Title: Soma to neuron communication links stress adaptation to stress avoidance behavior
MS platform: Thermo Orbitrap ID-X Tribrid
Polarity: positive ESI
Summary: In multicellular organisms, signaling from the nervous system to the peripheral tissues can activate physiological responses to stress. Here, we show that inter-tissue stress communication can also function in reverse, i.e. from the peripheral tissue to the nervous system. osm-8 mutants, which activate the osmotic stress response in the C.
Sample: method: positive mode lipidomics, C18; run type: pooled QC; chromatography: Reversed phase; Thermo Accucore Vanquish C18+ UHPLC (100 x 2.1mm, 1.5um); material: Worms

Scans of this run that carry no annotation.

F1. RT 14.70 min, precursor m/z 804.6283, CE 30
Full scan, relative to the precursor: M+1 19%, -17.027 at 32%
[86.096, 61]
[87.100, 23]
[124.999, 23]
[184.073, 999]
[185.077, 411]
[186.078, 398]
[187.081, 80]

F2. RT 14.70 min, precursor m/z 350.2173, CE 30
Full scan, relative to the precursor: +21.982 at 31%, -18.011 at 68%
[55.539, 792]
[69.426, 852]
[96.457, 773]
[140.517, 768]
[199.397, 873]
[263.944, 999]

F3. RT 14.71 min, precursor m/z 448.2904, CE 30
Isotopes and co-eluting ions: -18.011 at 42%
[280.807, 920]
[328.534, 999]

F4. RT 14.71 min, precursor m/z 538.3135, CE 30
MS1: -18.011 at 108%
[129.592, 974]
[143.495, 999]

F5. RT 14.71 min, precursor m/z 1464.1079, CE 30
[386.319, 367]
[389.370, 314]
[484.850, 334]
[591.538, 752]
[592.541, 999]
[624.883, 281]
[914.679, 324]
[1054.748, 357]
[1139.943, 309]
[1156.175, 313]

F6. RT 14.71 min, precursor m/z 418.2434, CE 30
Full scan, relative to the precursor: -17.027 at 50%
[87.262, 778]
[88.112, 999]
[367.717, 925]
[381.478, 955]

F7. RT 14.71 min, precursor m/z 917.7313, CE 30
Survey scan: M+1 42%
[104.861, 22]
[184.073, 999]
[300.012, 55]
[301.016, 38]
[302.011, 28]
[504.343, 55]
[518.362, 62]
[800.622, 71]
[857.540, 30]

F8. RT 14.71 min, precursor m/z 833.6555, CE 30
[123.028, 97]
[184.073, 999]
[288.132, 90]
[644.118, 110]
[775.599, 123]

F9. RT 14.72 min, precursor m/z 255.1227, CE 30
[55.295, 911]
[65.507, 995]
[86.536, 999]
[91.854, 904]

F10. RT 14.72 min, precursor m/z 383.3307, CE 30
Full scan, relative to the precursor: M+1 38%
[72.065, 232]
[151.940, 248]
[154.924, 223]
[159.809, 247]
[383.331, 999]

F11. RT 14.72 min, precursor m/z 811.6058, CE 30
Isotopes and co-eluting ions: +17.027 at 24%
[86.096, 81]
[146.981, 144]
[184.073, 999]
[185.076, 42]
[373.872, 22]
[441.023, 20]
[504.344, 56]
[518.364, 32]
[617.552, 62]
[639.531, 126]
[640.534, 34]
[763.528, 73]

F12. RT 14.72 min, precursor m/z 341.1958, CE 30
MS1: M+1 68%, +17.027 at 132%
[51.781, 837]
[59.476, 941]
[60.202, 877]
[66.655, 886]
[66.803, 804]
[74.832, 999]
[89.644, 970]
[282.041, 897]
[285.006, 913]

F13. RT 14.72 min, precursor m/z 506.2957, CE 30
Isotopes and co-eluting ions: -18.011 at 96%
[54.913, 939]
[80.813, 876]
[84.888, 881]
[149.249, 863]
[315.811, 999]

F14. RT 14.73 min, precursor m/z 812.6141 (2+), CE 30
[184.073, 999]
[185.077, 58]
[504.346, 33]
[518.359, 26]
[617.542, 21]
[618.550, 23]
[639.534, 51]
[640.538, 47]
[763.526, 52]
[764.532, 64]
[800.621, 28]
[812.622, 43]
[822.595, 49]
[823.606, 55]

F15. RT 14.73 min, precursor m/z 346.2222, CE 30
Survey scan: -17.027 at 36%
[87.048, 854]
[91.920, 806]
[112.866, 748]
[123.108, 732]
[185.802, 999]
[249.934, 768]

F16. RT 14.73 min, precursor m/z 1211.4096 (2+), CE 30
[184.073, 999]
[184.093, 58]
[185.077, 55]
[230.945, 31]
[504.345, 96]
[505.346, 31]
[518.363, 91]
[617.558, 75]
[639.535, 190]
[640.531, 77]
[763.527, 153]
[764.527, 66]
[800.614, 137]
[801.624, 49]
[822.594, 269]
[823.602, 140]
[872.273, 34]

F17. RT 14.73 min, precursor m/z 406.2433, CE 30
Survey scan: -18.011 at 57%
[95.074, 999]
[107.031, 797]
[112.932, 920]
[128.984, 790]
[136.063, 901]
[161.956, 918]
[170.826, 835]
[174.809, 795]
[181.119, 807]
[192.034, 799]
[211.806, 866]
[216.099, 797]
[235.892, 821]
[258.311, 789]
[306.048, 828]
[360.076, 843]
[380.008, 813]
[395.788, 858]

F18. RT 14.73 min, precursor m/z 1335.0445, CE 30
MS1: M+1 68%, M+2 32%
[153.762, 832]
[176.973, 850]
[267.523, 923]
[614.771, 999]

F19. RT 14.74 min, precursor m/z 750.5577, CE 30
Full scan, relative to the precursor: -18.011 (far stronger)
[88.112, 999]
[173.899, 216]
[210.131, 228]
[615.805, 298]

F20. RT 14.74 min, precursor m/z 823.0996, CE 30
[86.096, 217]
[95.085, 31]
[109.101, 23]
[146.982, 999]
[147.985, 20]
[265.254, 20]
[467.252, 40]
[617.550, 245]
[618.554, 106]
[639.532, 509]
[640.536, 215]
[763.524, 257]
[764.527, 126]

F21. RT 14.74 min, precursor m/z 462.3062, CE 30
[53.869, 845]
[56.013, 823]
[56.206, 852]
[68.462, 999]
[129.223, 884]
[146.495, 854]
[231.246, 909]
[295.466, 842]

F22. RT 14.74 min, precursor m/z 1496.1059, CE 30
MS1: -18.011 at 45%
[306.318, 129]
[311.295, 368]
[312.689, 130]
[361.274, 685]
[392.288, 169]
[603.534, 999]
[604.549, 149]
[659.831, 155]
[696.646, 194]

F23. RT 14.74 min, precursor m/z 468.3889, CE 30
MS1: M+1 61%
[89.060, 999]
[133.086, 949]
[332.086, 718]
[396.714, 734]

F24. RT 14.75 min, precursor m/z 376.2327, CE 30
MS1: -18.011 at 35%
[51.328, 999]
[104.375, 933]
[227.143, 832]
[263.354, 866]

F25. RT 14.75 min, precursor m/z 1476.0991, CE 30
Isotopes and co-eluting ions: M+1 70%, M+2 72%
[184.072, 377]
[298.090, 390]
[538.020, 309]
[591.531, 789]
[592.537, 741]
[603.534, 999]
[604.538, 760]
[771.251, 335]

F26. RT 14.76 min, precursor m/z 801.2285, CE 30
[86.096, 29]
[184.073, 999]
[185.077, 45]

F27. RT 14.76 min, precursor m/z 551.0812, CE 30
[78.033, 667]
[147.167, 794]
[510.567, 999]

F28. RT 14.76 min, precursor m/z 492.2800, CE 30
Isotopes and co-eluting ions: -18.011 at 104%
[58.248, 886]
[92.260, 918]
[97.536, 999]
[97.545, 850]
[112.512, 910]
[255.809, 940]

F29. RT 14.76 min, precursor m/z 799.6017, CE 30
[86.096, 29]
[184.073, 999]

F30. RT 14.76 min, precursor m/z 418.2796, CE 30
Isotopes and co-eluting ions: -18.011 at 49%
[69.921, 992]
[74.948, 854]
[122.998, 922]
[182.172, 859]
[287.949, 919]
[296.304, 999]

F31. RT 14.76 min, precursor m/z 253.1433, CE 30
[54.728, 898]
[55.234, 962]
[81.829, 908]
[92.828, 914]
[101.303, 868]
[113.225, 999]
[173.949, 836]
[208.852, 850]

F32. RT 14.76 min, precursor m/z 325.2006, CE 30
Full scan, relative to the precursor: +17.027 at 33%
[51.645, 785]
[57.464, 999]
[76.760, 796]
[78.119, 915]
[137.097, 711]
[143.204, 811]
[293.962, 791]
[304.478, 754]

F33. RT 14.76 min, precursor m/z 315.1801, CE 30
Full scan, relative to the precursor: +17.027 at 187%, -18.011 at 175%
[61.079, 999]
[180.930, 912]
[195.791, 937]
[249.173, 880]
[313.227, 914]

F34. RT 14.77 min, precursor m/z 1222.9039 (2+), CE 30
[238.188, 78]
[314.001, 60]
[406.198, 82]
[557.679, 74]
[617.549, 153]
[618.558, 75]
[639.532, 454]
[640.533, 179]
[763.518, 516]
[764.533, 220]
[822.598, 999]
[823.599, 427]
[824.607, 101]

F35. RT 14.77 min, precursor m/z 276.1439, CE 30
[65.124, 999]
[65.516, 884]
[81.061, 889]
[97.836, 904]
[98.707, 962]
[115.066, 789]
[207.342, 852]

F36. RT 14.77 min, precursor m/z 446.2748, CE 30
[88.112, 999]
[245.975, 819]
[303.125, 712]
[369.814, 829]

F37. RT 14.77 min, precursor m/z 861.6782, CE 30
[130.170, 162]
[184.073, 999]
[185.077, 211]
[186.080, 184]
[327.912, 152]
[343.389, 188]
[534.506, 155]
[553.179, 155]

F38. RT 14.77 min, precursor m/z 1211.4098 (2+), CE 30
[184.073, 999]
[205.301, 119]
[218.737, 108]
[430.309, 140]
[482.421, 138]
[504.347, 186]
[583.701, 130]
[696.688, 124]
[823.594, 236]
[838.243, 118]

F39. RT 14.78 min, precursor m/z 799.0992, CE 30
[86.096, 46]
[146.982, 43]
[184.073, 999]
[629.552, 21]

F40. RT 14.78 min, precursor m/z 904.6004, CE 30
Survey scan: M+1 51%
[146.981, 863]
[184.073, 436]
[414.824, 184]
[479.881, 153]
[530.096, 158]
[617.548, 234]
[639.531, 999]
[699.188, 175]
[763.530, 681]
[764.534, 164]
[822.587, 740]

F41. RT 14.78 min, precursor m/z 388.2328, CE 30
[88.112, 906]
[88.974, 808]
[112.122, 820]
[232.924, 999]

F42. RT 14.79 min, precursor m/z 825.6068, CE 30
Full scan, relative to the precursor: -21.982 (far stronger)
[146.981, 278]
[184.073, 999]
[314.778, 40]
[335.040, 39]
[471.404, 48]
[619.560, 73]
[620.560, 78]
[641.538, 117]
[642.544, 119]
[668.234, 45]
[766.535, 63]
[825.598, 71]

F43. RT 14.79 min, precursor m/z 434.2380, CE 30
[58.183, 712]
[77.232, 812]
[105.412, 872]
[111.739, 839]
[139.788, 797]
[184.901, 999]
[329.314, 827]

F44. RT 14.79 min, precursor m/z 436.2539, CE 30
[149.024, 999]
[167.035, 332]
[278.363, 360]

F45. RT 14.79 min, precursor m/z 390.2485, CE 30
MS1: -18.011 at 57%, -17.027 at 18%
[71.997, 114]
[88.112, 124]
[149.023, 999]
[156.099, 98]
[167.034, 149]

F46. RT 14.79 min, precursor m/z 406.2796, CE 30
[52.007, 959]
[54.350, 999]
[57.244, 880]
[83.165, 846]
[83.482, 959]
[83.712, 916]
[117.893, 832]

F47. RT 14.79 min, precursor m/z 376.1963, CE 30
[65.593, 776]
[67.810, 737]
[74.165, 827]
[88.112, 939]
[99.044, 837]
[100.674, 750]
[114.739, 808]
[119.306, 999]
[197.467, 764]

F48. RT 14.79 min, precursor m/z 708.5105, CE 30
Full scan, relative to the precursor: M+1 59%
[147.822, 168]
[439.200, 300]
[495.265, 824]
[551.327, 999]
[607.388, 799]
[663.456, 353]

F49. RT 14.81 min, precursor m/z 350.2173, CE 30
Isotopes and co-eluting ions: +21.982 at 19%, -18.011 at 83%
[63.003, 957]
[70.307, 845]
[70.775, 999]
[242.818, 961]

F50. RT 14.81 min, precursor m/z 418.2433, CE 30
[78.963, 587]
[88.112, 999]
[102.128, 676]
[134.107, 604]
[353.170, 576]

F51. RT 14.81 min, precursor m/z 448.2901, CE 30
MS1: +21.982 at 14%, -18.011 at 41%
[88.112, 999]
[123.080, 284]
[184.178, 223]
[246.837, 215]

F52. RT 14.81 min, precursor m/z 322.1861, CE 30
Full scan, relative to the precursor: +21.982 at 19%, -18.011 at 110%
[118.765, 999]
[248.706, 846]
[260.000, 999]

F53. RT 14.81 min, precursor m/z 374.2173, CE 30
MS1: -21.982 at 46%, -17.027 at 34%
[88.112, 999]
[176.002, 793]
[274.928, 873]
[370.729, 849]

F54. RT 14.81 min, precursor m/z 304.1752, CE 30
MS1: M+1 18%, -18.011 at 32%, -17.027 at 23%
[102.173, 999]
[107.103, 963]
[110.728, 912]
[118.770, 930]
[222.935, 934]

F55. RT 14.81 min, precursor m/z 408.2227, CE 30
[80.937, 952]
[157.878, 728]
[311.362, 999]
[346.292, 898]
[376.959, 743]

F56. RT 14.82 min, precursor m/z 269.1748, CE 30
[62.463, 763]
[76.703, 999]
[98.185, 886]
[114.396, 831]
[168.619, 907]
[176.561, 696]
[183.567, 816]
[227.086, 866]

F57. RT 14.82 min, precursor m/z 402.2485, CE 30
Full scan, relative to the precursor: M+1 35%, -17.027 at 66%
[88.112, 999]
[117.037, 494]
[137.089, 465]
[146.055, 509]
[207.948, 652]

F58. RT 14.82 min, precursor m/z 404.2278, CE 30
[85.935, 723]
[88.112, 999]
[112.992, 787]
[171.122, 680]

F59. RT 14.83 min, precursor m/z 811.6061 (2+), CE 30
[184.073, 999]
[185.076, 31]
[504.348, 30]
[639.533, 36]
[640.533, 21]
[763.528, 22]
[764.540, 25]
[822.599, 57]
[823.601, 36]

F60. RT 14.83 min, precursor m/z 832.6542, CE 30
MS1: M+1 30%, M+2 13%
[97.126, 55]
[155.828, 61]
[184.073, 999]
[208.841, 52]
[309.994, 59]
[553.161, 57]
[774.610, 133]
